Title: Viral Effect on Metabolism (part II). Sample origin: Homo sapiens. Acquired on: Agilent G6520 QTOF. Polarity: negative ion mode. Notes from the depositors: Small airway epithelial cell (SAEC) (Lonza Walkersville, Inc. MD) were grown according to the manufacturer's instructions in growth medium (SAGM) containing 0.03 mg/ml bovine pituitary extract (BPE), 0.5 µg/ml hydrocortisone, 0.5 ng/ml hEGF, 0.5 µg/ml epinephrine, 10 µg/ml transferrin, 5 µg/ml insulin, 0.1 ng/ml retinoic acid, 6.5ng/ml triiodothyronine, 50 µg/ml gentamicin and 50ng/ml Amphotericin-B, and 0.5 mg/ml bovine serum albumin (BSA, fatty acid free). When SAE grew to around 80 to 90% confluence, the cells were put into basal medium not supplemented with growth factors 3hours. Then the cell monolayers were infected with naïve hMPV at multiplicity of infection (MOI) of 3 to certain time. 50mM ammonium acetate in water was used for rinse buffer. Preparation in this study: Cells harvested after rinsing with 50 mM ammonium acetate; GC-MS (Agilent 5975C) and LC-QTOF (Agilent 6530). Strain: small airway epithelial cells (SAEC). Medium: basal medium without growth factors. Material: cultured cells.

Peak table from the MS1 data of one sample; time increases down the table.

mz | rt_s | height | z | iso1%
347.015 | 594 | 8.1e2 | - | -
461.290 | 595 | 9.7e2 | - | -
291.101 | 596 | 1.1e3 | - | -
211.064 | 598 | 1.4e3 | - | -
459.305 | 598 | 9.3e2 | - | -
417.268 | 598 | 7.4e2 | - | -
318.146 | 599 | 8.5e2 | - | -
497.280 | 599 | 7.7e2 | - | -
447.272 | 600 | 1.5e3 | - | -
215.038 | 600 | 1.3e3 | - | -
434.290 | 600 | 8.8e2 | - | -
844.946 | 600 | 7.6e2 | - | -
489.299 | 600 | 7.4e2 | - | -
388.134 | 601 | 9.5e2 | - | -
316.061 | 601 | 7.5e2 | - | -
217.006 | 601 | 7.4e2 | - | -
258.922 | 602 | 1.1e3 | - | -
225.079 | 604 | 1.3e3 | - | -
694.956 | 604 | 9.4e2 | - | -
351.096 | 604 | 8.8e2 | - | -
609.355 | 605 | 8.4e2 | - | -
318.149 | 606 | 8.0e2 | - | -
365.114 | 606 | 7.5e2 | - | -
327.014 | 608 | 1.2e3 | - | -
304.173 | 608 | 8.4e2 | - | -
194.985 | 609 | 1.1e3 | - | -
390.250 | 610 | 8.5e2 | - | -
463.285 | 610 | 7.4e2 | - | -
174.956 | 611 | 1.2e3 | - | -
473.280 | 611 | 1.2e3 | - | -
480.972 | 612 | 8.3e2 | - | -
271.013 | 612 | 7.8e2 | - | -
474.968 | 613 | 1.1e3 | - | -
261.126 | 613 | 8.9e2 | - | -
957.971 | 613 | 8.8e2 | - | -
244.985 | 613 | 8.4e2 | - | -
408.280 | 613 | 7.5e2 | - | -
248.048 | 614 | 1.6e3 | - | -
265.147 | 614 | 8.8e2 | - | -
186.973 | 615 | 1.0e3 | - | -
196.995 | 616 | 9.0e2 | - | -
269.248 | 617 | 9.6e2 | - | -
644.958 | 618 | 1.0e3 | - | -
318.146 | 618 | 9.2e2 | - | -
217.004 | 618 | 8.6e2 | - | -
263.104 | 618 | 8.3e2 | - | -
194.987 | 619 | 1.1e3 | - | -
156.951 | 619 | 1.0e3 | - | -
580.962 | 619 | 9.2e2 | - | -
307.015 | 620 | 7.6e2 | - | -
211.062 | 621 | 1.2e3 | - | -
210.916 | 621 | 9.3e2 | - | -
388.135 | 621 | 9.0e2 | - | -
258.919 | 621 | 7.5e2 | - | -
275.219 | 622 | 8.9e2 | - | -
334.143 | 622 | 8.9e2 | - | -
391.242 | 622 | 8.7e2 | - | -
194.980 | 622 | 8.4e2 | - | -
271.010 | 623 | 9.6e2 | - | -
253.071 | 625 | 1.4e3 | - | -
434.289 | 625 | 9.6e2 | - | -
269.244 | 626 | 8.7e2 | - | -
156.987 | 626 | 8.2e2 | - | -
459.308 | 627 | 1.2e3 | - | -
276.050 | 627 | 8.1e2 | - | -
234.999 | 627 | 7.4e2 | - | -
220.884 | 628 | 9.3e2 | - | -
176.928 | 628 | 9.1e2 | - | -
352.036 | 628 | 7.6e2 | - | -
263.041 | 629 | 9.3e2 | - | -
198.962 | 629 | 8.1e2 | - | -
351.097 | 630 | 9.1e2 | - | -
194.058 | 630 | 9.0e2 | - | -
325.187 | 630 | 7.8e2 | - | -
372.115 | 630 | 7.4e2 | - | -
275.219 | 631 | 1.1e3 | - | -
365.253 | 631 | 1.0e3 | - | -
351.093 | 631 | 9.3e2 | - | -
244.984 | 631 | 9.3e2 | - | -
609.354 | 631 | 8.9e2 | 1 | 40
225.079 | 632 | 1.2e3 | - | -
194.986 | 632 | 1.1e3 | - | -
220.887 | 632 | 9.5e2 | - | -
318.150 | 632 | 8.4e2 | - | -
473.285 | 633 | 1.5e3 | - | -
211.064 | 633 | 1.2e3 | - | -
461.287 | 634 | 1.1e3 | - | -
234.047 | 634 | 1.1e3 | - | -
142.020 | 634 | 8.6e2 | - | -
449.288 | 635 | 1.0e3 | - | -
418.250 | 635 | 1.0e3 | - | -
220.064 | 635 | 9.9e2 | - | -
269.248 | 636 | 8.7e2 | - | -
277.048 | 636 | 7.6e2 | - | -
414.252 | 637 | 1.4e3 | - | -
173.957 | 637 | 1.2e3 | - | -
294.900 | 637 | 1.1e3 | - | -
390.249 | 637 | 1.0e3 | - | -
291.101 | 638 | 1.1e3 | - | -
644.959 | 638 | 7.9e2 | - | -
112.985 | 639 | 1.0e3 | - | -
286.103 | 639 | 9.5e2 | - | -
327.020 | 640 | 8.8e2 | - | -
263.103 | 640 | 8.2e2 | - | -
201.025 | 641 | 7.8e2 | - | -
258.919 | 642 | 8.8e2 | - | -
497.277 | 643 | 9.2e2 | - | -
529.283 | 643 | 8.0e2 | - | -
461.292 | 644 | 1.2e3 | - | -
344.980 | 644 | 9.5e2 | - | -
419.246 | 645 | 7.9e2 | - | -
388.814 | 646 | 8.5e2 | - | -
529.276 | 646 | 7.5e2 | - | -
316.064 | 647 | 8.1e2 | - | -
591.335 | 647 | 7.9e2 | - | -
248.050 | 650 | 1.4e3 | - | -
449.290 | 650 | 1.2e3 | - | -
365.254 | 650 | 1.0e3 | 1 | 40
325.184 | 650 | 9.1e2 | - | -
417.269 | 650 | 8.9e2 | - | -
515.282 | 650 | 8.5e2 | - | -
391.242 | 650 | 8.4e2 | - | -
471.265 | 650 | 7.9e2 | - | -
354.854 | 650 | 7.8e2 | - | -
215.035 | 651 | 1.3e3 | - | -
345.090 | 651 | 1.2e3 | - | -
250.147 | 651 | 7.9e2 | - | -
390.252 | 652 | 9.4e2 | - | -
494.298 | 652 | 7.5e2 | - | -
430.975 | 653 | 9.7e2 | - | -
472.253 | 653 | 9.5e2 | - | -
271.014 | 654 | 9.8e2 | - | -
234.048 | 654 | 8.6e2 | - | -
207.200 | 654 | 7.7e2 | - | -
347.082 | 654 | 7.5e2 | - | -
275.102 | 655 | 1.1e3 | - | -
246.899 | 656 | 8.7e2 | - | -
198.966 | 657 | 1.2e3 | - | -
304.172 | 657 | 8.8e2 | - | -
463.287 | 658 | 9.1e2 | - | -
503.272 | 659 | 8.3e2 | - | -
142.021 | 659 | 8.0e2 | - | -
94.981 | 660 | 1.1e3 | - | -
253.068 | 661 | 1.2e3 | - | -
473.279 | 661 | 1.1e3 | - | -
480.969 | 661 | 9.2e2 | - | -
500.258 | 661 | 7.7e2 | - | -
780.027 | 662 | 1.1e3 | - | -
225.081 | 662 | 1.0e3 | - | -
495.278 | 662 | 8.6e2 | - | -
327.014 | 663 | 1.1e3 | - | -
435.283 | 663 | 7.9e2 | - | -
198.964 | 664 | 1.2e3 | - | -
225.078 | 664 | 1.0e3 | - | -
352.853 | 664 | 9.0e2 | - | -
196.996 | 664 | 8.7e2 | - | -
316.066 | 664 | 7.6e2 | - | -
663.350 | 664 | 7.5e2 | - | -
253.073 | 665 | 1.2e3 | - | -
489.287 | 665 | 9.8e2 | - | -
582.370 | 665 | 8.5e2 | - | -
529.284 | 665 | 8.2e2 | - | -
461.289 | 666 | 1.1e3 | - | -
495.269 | 666 | 8.6e2 | - | -
530.966 | 666 | 8.2e2 | - | -
277.009 | 666 | 8.1e2 | - | -
195.036 | 666 | 8.0e2 | - | -
294.977 | 666 | 7.7e2 | - | -
473.287 | 667 | 1.3e3 | - | -
199.170 | 667 | 1.1e3 | - | -
262.074 | 668 | 1.2e3 | - | -
417.268 | 668 | 9.5e2 | - | -
254.960 | 668 | 9.0e2 | - | -
386.816 | 668 | 8.7e2 | - | -
435.279 | 669 | 1.0e3 | - | -
261.126 | 669 | 8.4e2 | - | -
511.306 | 669 | 8.0e2 | - | -
220.889 | 671 | 1.1e3 | - | -
515.291 | 671 | 8.8e2 | - | -
345.089 | 673 | 1.4e3 | - | -
582.365 | 673 | 9.6e2 | - | -
489.282 | 675 | 1.1e3 | - | -
691.982 | 675 | 7.4e2 | - | -
459.305 | 676 | 1.4e3 | - | -
174.957 | 676 | 1.2e3 | - | -
316.060 | 676 | 1.0e3 | - | -
908.052 | 677 | 9.5e2 | - | -
460.308 | 677 | 8.1e2 | - | -
1062.018 | 678 | 9.1e2 | - | -
365.109 | 678 | 7.6e2 | - | -
211.063 | 679 | 1.0e3 | - | -
591.335 | 679 | 9.8e2 | - | -
635.356 | 679 | 8.9e2 | - | -
511.297 | 679 | 8.6e2 | - | -
391.237 | 679 | 7.4e2 | - | -
263.103 | 679 | 7.4e2 | - | -
281.248 | 680 | 1.3e3 | - | -
350.866 | 680 | 1.0e3 | - | -
261.055 | 680 | 9.2e2 | - | -
112.984 | 681 | 1.1e3 | - | -
513.289 | 681 | 9.8e2 | - | -
183.009 | 681 | 8.4e2 | - | -
310.879 | 682 | 1.3e3 | - | -
473.281 | 682 | 1.3e3 | - | -
135.973 | 682 | 1.0e3 | - | -
291.101 | 682 | 9.0e2 | - | -
196.992 | 682 | 7.8e2 | - | -
316.065 | 682 | 7.5e2 | - | -
472.250 | 683 | 1.1e3 | - | -
275.106 | 683 | 1.1e3 | - | -
234.047 | 683 | 8.0e2 | - | -
225.079 | 684 | 8.7e2 | - | -
192.070 | 685 | 1.5e3 | - | -
609.356 | 685 | 1.0e3 | - | -
289.078 | 685 | 1.0e3 | - | -
663.349 | 686 | 9.9e2 | - | -
608.383 | 686 | 9.4e2 | - | -
165.019 | 687 | 1.3e3 | - | -
174.953 | 687 | 9.5e2 | - | -
344.985 | 688 | 8.2e2 | - | -
432.263 | 689 | 1.5e3 | - | -
164.978 | 689 | 1.0e3 | - | -
196.997 | 689 | 9.0e2 | - | -
351.091 | 689 | 8.4e2 | - | -
495.273 | 689 | 8.3e2 | - | -
178.984 | 689 | 8.2e2 | - | -
435.285 | 690 | 1.1e3 | - | -
276.051 | 690 | 8.3e2 | - | -
476.317 | 690 | 8.1e2 | - | -
361.188 | 690 | 7.4e2 | - | -
444.971 | 691 | 9.4e2 | - | -
494.966 | 691 | 8.7e2 | - | -
625.389 | 691 | 7.6e2 | - | -
337.232 | 692 | 1.4e3 | - | -
475.295 | 692 | 1.0e3 | - | -
591.330 | 692 | 8.8e2 | - | -
489.293 | 693 | 1.1e3 | - | -
665.339 | 693 | 8.1e2 | - | -
564.341 | 693 | 7.4e2 | - | -
352.860 | 694 | 9.2e2 | - | -
246.896 | 694 | 7.5e2 | - | -
165.020 | 695 | 1.2e3 | - | -
156.987 | 696 | 1.1e3 | - | -
263.106 | 696 | 7.8e2 | - | -
489.284 | 697 | 1.4e3 | - | -
351.096 | 697 | 1.1e3 | - | -
198.963 | 697 | 1.0e3 | - | -
516.292 | 697 | 8.0e2 | - | -
517.281 | 697 | 8.0e2 | - | -
463.290 | 698 | 1.0e3 | - | -
82.975 | 698 | 8.6e2 | - | -
217.003 | 698 | 7.6e2 | - | -
271.086 | 699 | 1.3e3 | - | -
394.974 | 699 | 1.0e3 | - | -
186.974 | 699 | 7.8e2 | - | -
473.279 | 700 | 1.5e3 | - | -
327.018 | 700 | 1.1e3 | - | -
417.268 | 700 | 1.1e3 | - | -
391.241 | 700 | 1.0e3 | - | -
276.047 | 700 | 9.2e2 | - | -
261.058 | 701 | 1.2e3 | - | -
263.047 | 701 | 9.3e2 | - | -
350.862 | 701 | 8.5e2 | - | -
1034.996 | 701 | 8.0e2 | - | -
261.125 | 705 | 9.1e2 | - | -
201.024 | 706 | 1.1e3 | - | -
609.354 | 706 | 1.1e3 | - | -
275.106 | 707 | 1.1e3 | - | -
444.240 | 707 | 8.9e2 | - | -
488.277 | 707 | 8.6e2 | - | -
194.981 | 708 | 9.2e2 | - | -
511.299 | 708 | 8.2e2 | - | -
591.338 | 709 | 1.1e3 | - | -
511.308 | 709 | 8.7e2 | - | -
316.061 | 709 | 7.5e2 | - | -
310.878 | 710 | 1.5e3 | - | -
435.284 | 710 | 1.1e3 | - | -
286.097 | 710 | 8.7e2 | - | -
199.168 | 710 | 8.3e2 | - | -
271.083 | 711 | 1.5e3 | - | -
475.299 | 711 | 1.1e3 | - | -
499.280 | 711 | 8.8e2 | - | -
210.916 | 711 | 7.7e2 | - | -
289.077 | 712 | 1.0e3 | - | -
276.052 | 712 | 8.9e2 | - | -
665.332 | 712 | 8.3e2 | - | -
488.269 | 712 | 7.6e2 | - | -
501.272 | 712 | 7.6e2 | - | -
461.289 | 713 | 1.4e3 | - | -
304.170 | 713 | 1.3e3 | - | -
344.987 | 713 | 8.3e2 | - | -
94.981 | 714 | 1.1e3 | - | -
391.243 | 714 | 9.7e2 | - | -
263.051 | 714 | 8.1e2 | - | -
515.292 | 715 | 1.2e3 | - | -
418.252 | 715 | 1.1e3 | - | -
480.965 | 715 | 8.3e2 | - | -
663.346 | 716 | 1.2e3 | - | -
258.919 | 716 | 1.0e3 | - | -
460.301 | 716 | 7.9e2 | - | -
334.143 | 716 | 7.4e2 | - | -
487.282 | 717 | 1.7e3 | - | -
253.068 | 717 | 1.3e3 | - | -
503.276 | 717 | 7.5e2 | - | -
220.887 | 718 | 1.5e3 | - | -
275.103 | 718 | 1.3e3 | - | -
592.324 | 718 | 7.7e2 | - | -
347.209 | 718 | 7.6e2 | - | -
344.982 | 719 | 7.9e2 | - | -
291.099 | 720 | 1.4e3 | - | -
271.022 | 720 | 8.3e2 | - | -
502.249 | 720 | 7.8e2 | - | -
159.010 | 720 | 7.6e2 | - | -
435.282 | 721 | 1.1e3 | - | -
513.283 | 722 | 1.1e3 | - | -
471.263 | 722 | 9.9e2 | - | -
261.128 | 723 | 8.8e2 | - | -
341.032 | 723 | 8.6e2 | - | -
480.969 | 723 | 8.4e2 | - | -
621.355 | 723 | 8.3e2 | - | -
661.370 | 723 | 7.5e2 | - | -
540.311 | 724 | 9.4e2 | - | -
262.075 | 726 | 1.1e3 | - | -
199.170 | 727 | 1.1e3 | - | -
225.079 | 727 | 9.3e2 | - | -
448.263 | 727 | 9.2e2 | - | -
957.971 | 727 | 7.8e2 | - | -
388.133 | 728 | 1.1e3 | - | -
263.041 | 728 | 9.0e2 | - | -
261.056 | 728 | 8.7e2 | - | -
291.101 | 729 | 1.2e3 | - | -
474.272 | 729 | 9.3e2 | - | -
444.245 | 729 | 8.8e2 | - | -
472.254 | 730 | 1.2e3 | - | -
159.012 | 730 | 8.1e2 | - | -
430.972 | 731 | 1.1e3 | - | -
286.101 | 731 | 9.0e2 | - | -
445.269 | 731 | 8.5e2 | - | -
513.291 | 732 | 1.2e3 | - | -
248.050 | 732 | 1.2e3 | - | -
201.025 | 732 | 1.0e3 | - | -
495.274 | 732 | 9.4e2 | - | -
471.265 | 733 | 1.1e3 | - | -
114.927 | 733 | 8.6e2 | - | -
488.276 | 733 | 8.4e2 | - | -
261.059 | 733 | 8.2e2 | - | -
352.856 | 734 | 1.0e3 | - | -
277.048 | 734 | 7.4e2 | - | -
253.066 | 735 | 1.1e3 | - | -
281.246 | 735 | 8.9e2 | - | -
354.853 | 735 | 7.5e2 | - | -
517.284 | 736 | 9.9e2 | - | -
420.244 | 736 | 7.9e2 | - | -
497.276 | 737 | 1.5e3 | - | -
248.046 | 737 | 1.2e3 | - | -
347.212 | 737 | 1.0e3 | - | -
351.094 | 738 | 9.0e2 | - | -
217.004 | 738 | 8.3e2 | - | -
116.072 | 739 | 9.2e2 | - | -
471.258 | 740 | 9.6e2 | - | -
583.350 | 740 | 9.2e2 | - | -
174.956 | 741 | 1.2e3 | - | -
253.070 | 741 | 1.1e3 | - | -
365.111 | 741 | 8.8e2 | - | -
446.261 | 741 | 8.4e2 | - | -
511.303 | 742 | 7.9e2 | - | -
258.924 | 742 | 7.9e2 | - | -
261.123 | 743 | 9.1e2 | - | -
263.046 | 743 | 9.0e2 | - | -
450.300 | 743 | 7.9e2 | - | -
543.297 | 743 | 7.6e2 | - | -
156.951 | 744 | 9.9e2 | - | -
277.053 | 744 | 7.6e2 | - | -
208.936 | 745 | 7.9e2 | - | -
625.395 | 745 | 7.7e2 | - | -
183.009 | 745 | 7.5e2 | - | -
365.237 | 746 | 1.0e3 | - | -
361.189 | 746 | 9.3e2 | - | -
258.920 | 746 | 9.1e2 | - | -
234.045 | 746 | 8.2e2 | - | -
457.288 | 746 | 7.8e2 | - | -
276.052 | 746 | 7.5e2 | - | -
310.879 | 747 | 9.5e2 | - | -
406.246 | 747 | 8.2e2 | - | -
330.980 | 748 | 1.4e3 | - | -
317.093 | 748 | 7.8e2 | - | -
690.355 | 748 | 7.4e2 | - | -
201.026 | 749 | 8.3e2 | - | -
262.072 | 749 | 8.2e2 | - | -
472.252 | 750 | 1.3e3 | - | -
275.105 | 750 | 1.2e3 | - | -
476.325 | 750 | 1.1e3 | - | -
269.044 | 750 | 8.5e2 | - | -
248.048 | 751 | 1.2e3 | - | -
501.265 | 751 | 9.8e2 | - | -
665.338 | 751 | 7.9e2 | 1 | 60
529.277 | 751 | 7.5e2 | - | -
116.998 | 752 | 8.1e2 | - | -
304.170 | 753 | 1.4e3 | - | -
199.171 | 753 | 1.1e3 | - | -
